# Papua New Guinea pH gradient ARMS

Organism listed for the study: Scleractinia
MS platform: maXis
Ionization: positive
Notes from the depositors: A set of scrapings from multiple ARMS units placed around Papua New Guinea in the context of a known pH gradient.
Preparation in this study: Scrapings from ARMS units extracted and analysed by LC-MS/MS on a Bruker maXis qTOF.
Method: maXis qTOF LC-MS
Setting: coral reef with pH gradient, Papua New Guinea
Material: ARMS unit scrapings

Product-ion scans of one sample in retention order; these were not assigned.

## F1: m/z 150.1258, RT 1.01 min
93.068, 15 | 96.081, 12 | 107.073, 11 | 116.932, 18 | 119.074, 14 | 120.084, 14 | 122.105, 23 | 134.097, 87 | 135.104, 100 | 136.106, 16 | 150.128, 17

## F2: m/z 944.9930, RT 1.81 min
101.004, 89 | 544.893, 59 | 628.292, 100 | 649.844, 100 | 748.734, 56 | 880.863, 48

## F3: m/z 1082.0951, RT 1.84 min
144.079, 100 | 145.083, 53 | 157.078, 26 | 161.105, 81 | 161.177, 12 | 162.116, 48 | 165.880, 8 | 200.008, 11 | 272.026, 15 | 359.257, 8 | 470.209, 11 | 691.738, 24 | 745.702, 10 | 777.906, 15 | 806.065, 10 | 835.738, 8 | 852.616, 18 | 1056.932, 11

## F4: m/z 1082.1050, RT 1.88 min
45.030, 10 | 89.024, 5 | 115.033, 25 | 144.081, 67 | 145.082, 11 | 152.869, 4 | 158.085, 12 | 161.104, 100 | 161.848, 12 | 162.142, 8 | 858.129, 13 | 887.645, 10 | 893.233, 15 | 922.024, 6 | 969.718, 9 | 984.693, 10

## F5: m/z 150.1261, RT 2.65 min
91.063, 9 | 92.903, 10 | 106.066, 10 | 120.077, 11 | 121.083, 10 | 122.094, 7 | 134.095, 34 | 135.038, 9 | 135.103, 100 | 136.109, 14 | 150.127, 19

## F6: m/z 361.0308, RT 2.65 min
153.975, 11 | 160.922, 9 | 184.111, 10 | 190.053, 8 | 213.982, 11 | 223.031, 9 | 226.991, 63 | 227.990, 15 | 228.989, 100 | 231.085, 10 | 233.082, 9 | 238.075, 9 | 239.973, 9 | 248.853, 9 | 280.924, 10 | 302.890, 9 | 318.919, 9 | 339.030, 8

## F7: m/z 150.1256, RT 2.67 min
97.991, 11 | 106.076, 17 | 107.071, 18 | 120.081, 34 | 121.085, 33 | 122.024, 12 | 134.095, 34 | 135.103, 100 | 137.083, 16

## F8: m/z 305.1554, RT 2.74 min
112.078, 16 | 119.030, 16 | 120.074, 18 | 127.029, 16 | 134.101, 17 | 136.076, 16 | 145.096, 18 | 151.061, 15 | 153.985, 19 | 197.080, 16 | 198.940, 18 | 202.909, 16 | 211.946, 25 | 220.060, 21 | 231.055, 19 | 270.087, 17 | 282.036, 16 | 305.157, 100

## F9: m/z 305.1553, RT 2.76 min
110.073, 9 | 111.044, 9 | 124.006, 9 | 128.090, 8 | 128.918, 8 | 139.080, 8 | 160.073, 11 | 165.082, 8 | 178.130, 7 | 184.992, 9 | 220.881, 9 | 227.109, 8 | 230.946, 8 | 244.172, 8 | 265.164, 9 | 280.088, 8 | 288.923, 10 | 305.153, 100

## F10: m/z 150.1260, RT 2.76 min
106.002, 11 | 107.076, 14 | 108.926, 7 | 115.058, 11 | 116.927, 20 | 118.924, 12 | 120.079, 14 | 122.096, 11 | 134.095, 72 | 134.943, 9 | 135.103, 100 | 136.011, 12 | 136.107, 11

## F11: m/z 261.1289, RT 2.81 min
106.074, 15 | 110.073, 20 | 116.923, 18 | 120.079, 19 | 123.939, 17 | 129.033, 21 | 154.935, 21 | 158.057, 16 | 158.921, 15 | 159.939, 18 | 170.901, 20 | 184.062, 19 | 200.917, 15 | 211.069, 15 | 215.040, 15 | 232.861, 17 | 259.119, 15 | 261.130, 100

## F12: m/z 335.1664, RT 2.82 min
127.087, 11 | 130.996, 12 | 147.073, 12 | 163.108, 12 | 171.072, 17 | 212.140, 15 | 225.032, 15 | 239.129, 12 | 246.075, 11 | 255.136, 11 | 262.932, 13 | 278.129, 12 | 284.129, 13 | 290.115, 12 | 300.087, 14 | 301.070, 13 | 319.918, 13 | 335.168, 100

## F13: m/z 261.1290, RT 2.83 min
97.069, 16 | 125.007, 18 | 130.084, 18 | 130.994, 16 | 150.941, 16 | 152.957, 17 | 158.015, 16 | 158.097, 16 | 169.033, 19 | 176.054, 16 | 189.061, 15 | 202.844, 16 | 220.039, 18 | 225.077, 18 | 235.057, 16 | 250.025, 16 | 254.152, 16 | 261.130, 100

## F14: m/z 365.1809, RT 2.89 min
125.076, 16 | 129.103, 44 | 185.057, 14 | 196.148, 14 | 218.095, 15 | 233.065, 22 | 243.134, 14 | 244.091, 12 | 247.085, 15 | 255.038, 14 | 255.171, 15 | 263.094, 16 | 277.095, 49 | 295.109, 14 | 321.119, 100 | 322.123, 25 | 338.147, 13 | 347.170, 16

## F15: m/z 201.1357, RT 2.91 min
101.952, 12 | 122.950, 15 | 129.067, 12 | 130.063, 50 | 131.028, 10 | 143.074, 19 | 144.080, 22 | 145.085, 9 | 150.954, 10 | 152.952, 11 | 154.064, 11 | 155.079, 14 | 157.086, 13 | 158.969, 14 | 170.082, 14 | 171.092, 38 | 172.092, 10 | 186.114, 100

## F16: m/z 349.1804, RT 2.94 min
110.063, 7 | 112.085, 8 | 121.026, 8 | 121.072, 8 | 126.055, 7 | 131.083, 10 | 150.897, 10 | 159.085, 8 | 178.888, 7 | 193.012, 8 | 234.106, 7 | 243.101, 7 | 248.960, 7 | 258.079, 8 | 288.139, 8 | 313.121, 7 | 334.130, 7 | 349.182, 100

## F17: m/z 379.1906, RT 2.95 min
110.100, 21 | 120.079, 30 | 129.102, 53 | 154.087, 18 | 156.059, 21 | 190.053, 19 | 194.993, 19 | 199.055, 20 | 200.129, 22 | 201.009, 19 | 201.130, 19 | 237.139, 18 | 238.078, 22 | 260.962, 33 | 278.073, 19 | 302.056, 18 | 340.145, 21 | 379.193, 100

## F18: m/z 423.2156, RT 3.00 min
110.067, 8 | 110.098, 7 | 126.089, 8 | 139.052, 7 | 160.093, 8 | 213.113, 8 | 229.771, 8 | 240.128, 8 | 269.139, 8 | 290.159, 8 | 304.069, 9 | 306.064, 7 | 309.035, 8 | 315.028, 8 | 336.207, 8 | 373.005, 8 | 376.216, 11 | 423.222, 100

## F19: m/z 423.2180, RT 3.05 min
147.073, 9 | 150.055, 8 | 166.052, 8 | 173.078, 8 | 207.075, 8 | 213.142, 8 | 246.114, 8 | 268.115, 8 | 301.199, 9 | 310.169, 11 | 328.717, 9 | 331.223, 8 | 354.165, 9 | 365.692, 9 | 376.216, 13 | 377.220, 11 | 388.209, 12 | 423.219, 100

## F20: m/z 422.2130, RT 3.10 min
95.060, 10 | 129.109, 12 | 131.003, 10 | 135.100, 12 | 185.133, 11 | 203.054, 10 | 213.078, 10 | 221.145, 11 | 222.081, 11 | 255.035, 10 | 263.149, 11 | 264.070, 10 | 282.177, 10 | 303.098, 10 | 372.175, 10 | 376.211, 100 | 377.213, 24 | 378.212, 14

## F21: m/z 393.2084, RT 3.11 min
125.067, 12 | 129.101, 13 | 136.072, 13 | 149.020, 13 | 149.083, 13 | 167.077, 14 | 219.075, 15 | 239.114, 13 | 246.213, 15 | 260.826, 16 | 283.958, 14 | 289.140, 14 | 297.048, 15 | 317.111, 14 | 321.669, 16 | 349.134, 14 | 362.187, 13 | 393.211, 100

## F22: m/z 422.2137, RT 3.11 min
129.099, 13 | 173.062, 13 | 180.104, 14 | 185.052, 15 | 189.127, 16 | 193.100, 13 | 241.072, 14 | 294.262, 14 | 314.139, 14 | 332.096, 14 | 346.189, 14 | 347.203, 13 | 356.182, 13 | 366.160, 17 | 376.210, 100 | 377.208, 32 | 392.214, 13 | 422.218, 44

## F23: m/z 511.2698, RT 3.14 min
110.059, 12 | 151.002, 12 | 179.001, 12 | 197.134, 14 | 197.923, 11 | 231.086, 11 | 242.199, 11 | 276.129, 13 | 293.086, 13 | 294.898, 13 | 338.657, 12 | 344.879, 12 | 364.168, 12 | 391.817, 12 | 431.913, 11 | 444.200, 12 | 491.309, 12 | 511.273, 100

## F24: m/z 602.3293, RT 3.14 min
144.065, 55 | 165.126, 49 | 189.018, 48 | 203.088, 48 | 242.149, 55 | 270.146, 60 | 337.175, 50 | 340.164, 50 | 381.117, 52 | 399.192, 100 | 419.206, 54 | 425.189, 51 | 451.723, 55 | 506.005, 50 | 515.798, 56 | 518.296, 51 | 553.818, 50 | 580.088, 61

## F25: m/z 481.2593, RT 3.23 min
84.079, 16 | 91.056, 18 | 115.086, 16 | 120.084, 17 | 148.057, 17 | 157.111, 15 | 168.049, 15 | 181.142, 18 | 197.127, 15 | 240.133, 17 | 261.135, 15 | 278.147, 19 | 292.034, 15 | 318.379, 17 | 339.151, 16 | 371.891, 18 | 418.151, 16 | 481.262, 100

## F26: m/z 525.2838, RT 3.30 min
120.081, 20 | 139.073, 20 | 141.049, 20 | 155.081, 21 | 197.125, 19 | 237.102, 19 | 245.067, 20 | 274.111, 22 | 296.135, 19 | 310.891, 19 | 312.039, 21 | 327.138, 19 | 352.955, 22 | 426.481, 21 | 471.272, 18 | 497.223, 21 | 498.115, 20 | 525.284, 100

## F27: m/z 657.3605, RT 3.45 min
157.135, 20 | 159.120, 17 | 197.089, 19 | 218.083, 19 | 244.144, 16 | 286.169, 18 | 309.199, 19 | 310.176, 20 | 329.677, 16 | 449.095, 17 | 450.150, 21 | 455.461, 21 | 500.744, 21 | 505.194, 23 | 528.814, 17 | 551.501, 16 | 599.404, 16 | 657.366, 100

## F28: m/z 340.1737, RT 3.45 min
135.114, 21 | 155.069, 22 | 159.070, 20 | 205.052, 22 | 206.929, 34 | 212.959, 22 | 225.098, 22 | 238.109, 20 | 253.176, 21 | 255.025, 25 | 257.104, 100 | 258.106, 30 | 269.129, 20 | 269.204, 20 | 278.960, 23 | 338.164, 23 | 338.345, 20 | 340.175, 36

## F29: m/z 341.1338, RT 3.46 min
95.083, 6 | 96.081, 6 | 121.063, 6 | 134.950, 8 | 135.065, 100 | 136.068, 12 | 166.070, 7 | 215.078, 7 | 217.936, 7 | 219.051, 6 | 245.068, 6 | 257.101, 96 | 258.101, 12 | 259.103, 6 | 292.050, 7 | 307.256, 7 | 333.068, 8 | 339.173, 8

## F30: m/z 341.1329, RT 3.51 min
120.079, 4 | 121.058, 4 | 133.104, 4 | 135.040, 4 | 135.065, 33 | 143.993, 4 | 152.947, 4 | 186.990, 5 | 188.911, 4 | 196.020, 6 | 210.107, 4 | 219.066, 6 | 240.908, 4 | 257.102, 100 | 258.105, 18 | 259.110, 5 | 285.099, 4 | 323.223, 4

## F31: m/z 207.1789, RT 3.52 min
89.039, 13 | 110.975, 15 | 111.967, 13 | 121.067, 14 | 129.112, 15 | 131.089, 14 | 132.044, 14 | 133.102, 16 | 135.042, 13 | 137.123, 15 | 142.079, 16 | 147.114, 13 | 156.970, 16 | 181.992, 13 | 188.140, 15 | 198.174, 100 | 199.117, 14 | 200.036, 13

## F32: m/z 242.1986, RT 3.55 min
100.022, 16 | 103.951, 15 | 105.068, 15 | 111.077, 18 | 115.002, 17 | 126.062, 17 | 135.112, 25 | 143.087, 15 | 153.048, 16 | 163.032, 18 | 169.965, 16 | 179.002, 19 | 198.095, 17 | 205.181, 73 | 213.178, 27 | 214.188, 100 | 215.180, 19 | 233.186, 18

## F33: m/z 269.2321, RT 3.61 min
111.017, 13 | 126.103, 100 | 127.106, 13 | 128.142, 13 | 130.048, 13 | 134.063, 14 | 143.132, 14 | 143.998, 14 | 145.012, 13 | 149.033, 14 | 152.960, 19 | 198.963, 16 | 199.182, 15 | 210.184, 15 | 213.127, 14 | 233.214, 17 | 236.025, 16 | 269.229, 24

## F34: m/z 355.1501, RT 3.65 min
114.108, 5 | 116.062, 6 | 135.066, 48 | 136.069, 8 | 151.071, 6 | 183.079, 5 | 225.099, 5 | 228.089, 5 | 233.114, 7 | 242.087, 7 | 242.107, 7 | 257.103, 100 | 258.103, 19 | 269.134, 6 | 285.105, 6 | 311.176, 6 | 339.176, 9 | 355.150, 20

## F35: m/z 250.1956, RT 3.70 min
103.040, 23 | 119.089, 25 | 121.111, 19 | 129.065, 25 | 157.103, 20 | 159.115, 21 | 164.928, 18 | 182.016, 25 | 183.154, 43 | 186.943, 22 | 188.156, 18 | 191.165, 100 | 192.171, 26 | 195.107, 24 | 197.125, 22 | 198.124, 21 | 232.069, 25 | 248.203, 19

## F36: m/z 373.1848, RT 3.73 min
125.063, 10 | 163.075, 10 | 169.012, 10 | 175.036, 15 | 187.118, 9 | 192.056, 9 | 200.140, 12 | 201.949, 10 | 202.977, 12 | 214.128, 15 | 266.114, 11 | 268.147, 15 | 269.048, 13 | 287.136, 11 | 303.139, 9 | 319.175, 10 | 325.122, 10 | 373.182, 100

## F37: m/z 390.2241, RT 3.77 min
105.070, 17 | 108.043, 14 | 120.082, 22 | 121.104, 13 | 126.053, 13 | 149.091, 15 | 149.130, 13 | 154.048, 15 | 165.110, 15 | 203.054, 13 | 225.080, 14 | 279.120, 14 | 308.241, 13 | 314.210, 52 | 344.221, 100 | 345.227, 30 | 360.216, 19 | 390.226, 18

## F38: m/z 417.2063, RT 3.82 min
120.075, 12 | 124.041, 15 | 124.128, 14 | 149.025, 12 | 172.986, 15 | 188.042, 13 | 206.168, 11 | 210.007, 13 | 243.138, 15 | 252.075, 13 | 261.045, 11 | 302.883, 11 | 305.890, 11 | 312.068, 14 | 338.858, 12 | 341.085, 11 | 355.057, 12 | 417.208, 100

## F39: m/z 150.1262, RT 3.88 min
90.907, 5 | 91.052, 6 | 93.073, 9 | 106.062, 4 | 107.068, 5 | 107.085, 4 | 108.078, 6 | 110.954, 7 | 120.081, 24 | 121.086, 5 | 122.100, 5 | 133.084, 3 | 134.096, 73 | 135.104, 100 | 136.108, 21 | 137.006, 4 | 143.923, 4 | 150.127, 13

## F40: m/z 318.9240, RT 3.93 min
120.045, 8 | 133.064, 8 | 138.047, 9 | 142.068, 10 | 166.087, 11 | 173.135, 7 | 182.963, 8 | 188.971, 9 | 208.050, 10 | 214.006, 8 | 220.983, 86 | 221.987, 12 | 222.982, 100 | 223.989, 10 | 224.013, 8 | 301.900, 35 | 303.899, 24 | 304.938, 9

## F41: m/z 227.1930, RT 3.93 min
105.069, 10 | 108.079, 7 | 110.094, 10 | 124.112, 22 | 125.117, 15 | 125.973, 7 | 136.110, 12 | 136.946, 7 | 166.158, 13 | 171.118, 16 | 175.031, 9 | 175.142, 18 | 182.149, 8 | 186.928, 7 | 199.152, 7 | 203.166, 13 | 218.190, 100 | 219.197, 13

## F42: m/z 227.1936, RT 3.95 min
99.973, 6 | 105.070, 7 | 107.083, 4 | 119.082, 10 | 122.102, 7 | 123.101, 6 | 124.112, 9 | 132.087, 5 | 145.096, 6 | 150.125, 6 | 157.099, 6 | 159.113, 7 | 178.153, 4 | 180.048, 5 | 182.145, 9 | 195.160, 4 | 218.188, 100 | 219.197, 5

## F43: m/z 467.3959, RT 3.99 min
107.966, 7 | 120.090, 6 | 175.144, 5 | 189.124, 6 | 258.233, 5 | 261.879, 6 | 290.149, 6 | 331.230, 6 | 344.311, 9 | 345.292, 6 | 375.186, 7 | 375.303, 6 | 385.078, 6 | 405.017, 6 | 438.384, 5 | 449.389, 11 | 465.386, 13 | 467.401, 100

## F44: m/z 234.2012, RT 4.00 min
105.070, 5 | 119.084, 6 | 121.102, 3 | 123.105, 11 | 124.113, 10 | 125.114, 4 | 133.100, 4 | 136.110, 4 | 145.100, 3 | 173.128, 3 | 175.143, 5 | 187.146, 4 | 188.145, 3 | 199.145, 3 | 203.174, 3 | 225.197, 100 | 226.199, 10 | 234.201, 17

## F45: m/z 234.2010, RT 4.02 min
94.063, 7 | 107.090, 9 | 108.080, 8 | 123.024, 8 | 124.110, 20 | 125.115, 7 | 139.108, 9 | 162.129, 12 | 163.152, 11 | 166.961, 9 | 173.127, 14 | 181.016, 7 | 182.150, 18 | 209.194, 10 | 210.192, 8 | 225.197, 100 | 226.198, 24 | 234.201, 14

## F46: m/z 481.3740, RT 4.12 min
95.021, 3 | 116.051, 3 | 152.146, 5 | 157.103, 4 | 185.120, 3 | 193.089, 3 | 214.072, 4 | 216.171, 3 | 221.115, 3 | 239.171, 3 | 284.092, 3 | 295.137, 4 | 314.866, 3 | 318.368, 3 | 337.003, 3 | 351.193, 3 | 388.236, 4 | 481.379, 100

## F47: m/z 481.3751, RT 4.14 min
124.112, 11 | 129.105, 5 | 130.073, 5 | 185.133, 5 | 188.121, 6 | 196.118, 5 | 247.129, 6 | 251.121, 5 | 326.145, 5 | 340.379, 6 | 376.209, 5 | 383.139, 5 | 391.237, 5 | 401.710, 6 | 417.654, 5 | 418.223, 5 | 462.016, 5 | 481.377, 100

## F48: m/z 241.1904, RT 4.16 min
119.084, 14 | 121.098, 11 | 123.105, 10 | 124.110, 18 | 133.100, 16 | 134.983, 10 | 136.111, 32 | 150.127, 13 | 175.139, 11 | 182.145, 28 | 183.084, 12 | 187.156, 10 | 196.118, 10 | 208.087, 10 | 211.182, 100 | 212.181, 10 | 219.190, 10 | 230.193, 13

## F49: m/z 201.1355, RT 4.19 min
101.950, 9 | 122.951, 10 | 131.062, 15 | 132.067, 54 | 133.071, 16 | 141.037, 8 | 145.074, 96 | 146.080, 9 | 156.065, 13 | 157.075, 22 | 158.967, 9 | 159.090, 20 | 160.095, 16 | 171.090, 100 | 172.098, 31 | 185.107, 23 | 187.122, 11 | 201.138, 72

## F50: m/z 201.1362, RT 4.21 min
97.004, 8 | 117.984, 8 | 128.056, 8 | 131.058, 24 | 132.067, 100 | 133.074, 20 | 145.074, 78 | 146.082, 25 | 156.069, 13 | 157.074, 20 | 159.090, 23 | 171.090, 91 | 172.096, 30 | 173.103, 8 | 176.978, 10 | 185.106, 19 | 187.123, 9 | 201.138, 49

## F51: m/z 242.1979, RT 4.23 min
109.098, 16 | 111.042, 12 | 121.098, 16 | 123.109, 20 | 124.108, 14 | 133.098, 14 | 136.112, 21 | 144.036, 12 | 145.101, 14 | 150.131, 19 | 158.125, 13 | 173.132, 14 | 178.153, 21 | 183.154, 14 | 211.175, 12 | 212.189, 100 | 213.191, 15 | 220.979, 14

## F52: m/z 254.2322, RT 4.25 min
98.096, 17 | 99.101, 5 | 100.074, 9 | 117.999, 5 | 127.097, 100 | 129.112, 5 | 138.089, 5 | 142.159, 15 | 143.161, 8 | 152.954, 8 | 159.112, 5 | 164.091, 5 | 183.148, 29 | 183.194, 8 | 184.155, 10 | 191.163, 6 | 211.190, 5 | 225.236, 5

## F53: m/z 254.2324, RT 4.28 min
98.096, 22 | 106.095, 27 | 116.960, 17 | 117.074, 17 | 125.027, 19 | 127.098, 100 | 141.139, 18 | 145.099, 18 | 156.142, 22 | 160.991, 17 | 182.184, 18 | 184.151, 20 | 187.028, 19 | 195.019, 19 | 196.004, 22 | 199.016, 18 | 203.928, 20 | 248.228, 18

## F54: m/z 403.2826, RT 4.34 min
109.065, 10 | 143.113, 11 | 145.076, 13 | 171.010, 13 | 182.115, 11 | 189.053, 11 | 214.168, 12 | 222.116, 11 | 225.968, 12 | 253.870, 12 | 267.115, 12 | 269.985, 11 | 305.083, 11 | 307.127, 10 | 317.194, 14 | 339.099, 11 | 360.129, 16 | 403.284, 100

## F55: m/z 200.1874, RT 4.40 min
92.002, 19 | 101.950, 19 | 105.077, 21 | 119.087, 17 | 128.963, 22 | 132.067, 100 | 133.073, 27 | 139.003, 21 | 140.976, 21 | 145.076, 29 | 145.100, 23 | 157.013, 19 | 159.088, 20 | 159.116, 22 | 159.143, 20 | 171.092, 35 | 174.997, 18 | 181.986, 22

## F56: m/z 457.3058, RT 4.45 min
99.987, 15 | 111.005, 20 | 152.063, 14 | 156.135, 17 | 158.957, 14 | 166.910, 18 | 168.048, 15 | 196.096, 14 | 201.074, 13 | 212.035, 13 | 227.216, 13 | 234.197, 15 | 269.110, 14 | 321.201, 14 | 393.272, 14 | 410.829, 16 | 455.298, 13 | 457.307, 100

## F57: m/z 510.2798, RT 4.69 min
157.071, 9 | 191.070, 9 | 299.192, 9 | 337.252, 8 | 359.100, 11 | 368.071, 8 | 401.185, 10 | 409.713, 9 | 417.236, 9 | 420.188, 9 | 448.155, 8 | 452.281, 9 | 456.245, 22 | 474.260, 20 | 475.258, 13 | 476.253, 9 | 504.268, 10 | 510.282, 100

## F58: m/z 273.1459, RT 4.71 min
133.098, 53 | 138.042, 33 | 148.118, 38 | 155.084, 36 | 159.075, 42 | 211.098, 47 | 212.152, 35 | 222.131, 66 | 226.116, 58 | 230.191, 35 | 235.124, 33 | 236.138, 37 | 243.737, 34 | 244.129, 59 | 253.137, 100 | 253.209, 37 | 262.131, 36 | 271.186, 37

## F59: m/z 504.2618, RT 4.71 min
107.965, 15 | 112.982, 13 | 185.103, 13 | 199.075, 18 | 220.931, 13 | 228.094, 12 | 241.121, 14 | 264.170, 17 | 291.048, 13 | 294.211, 15 | 323.076, 13 | 445.227, 22 | 450.226, 17 | 475.277, 13 | 486.250, 21 | 489.276, 14 | 502.461, 12 | 504.266, 100

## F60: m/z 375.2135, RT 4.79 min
88.892, 14 | 94.067, 16 | 131.051, 14 | 133.100, 15 | 136.918, 13 | 145.099, 16 | 156.062, 13 | 165.988, 13 | 174.934, 14 | 175.068, 14 | 175.144, 13 | 196.104, 15 | 198.090, 15 | 300.229, 15 | 325.101, 20 | 328.228, 100 | 329.225, 38 | 373.166, 17
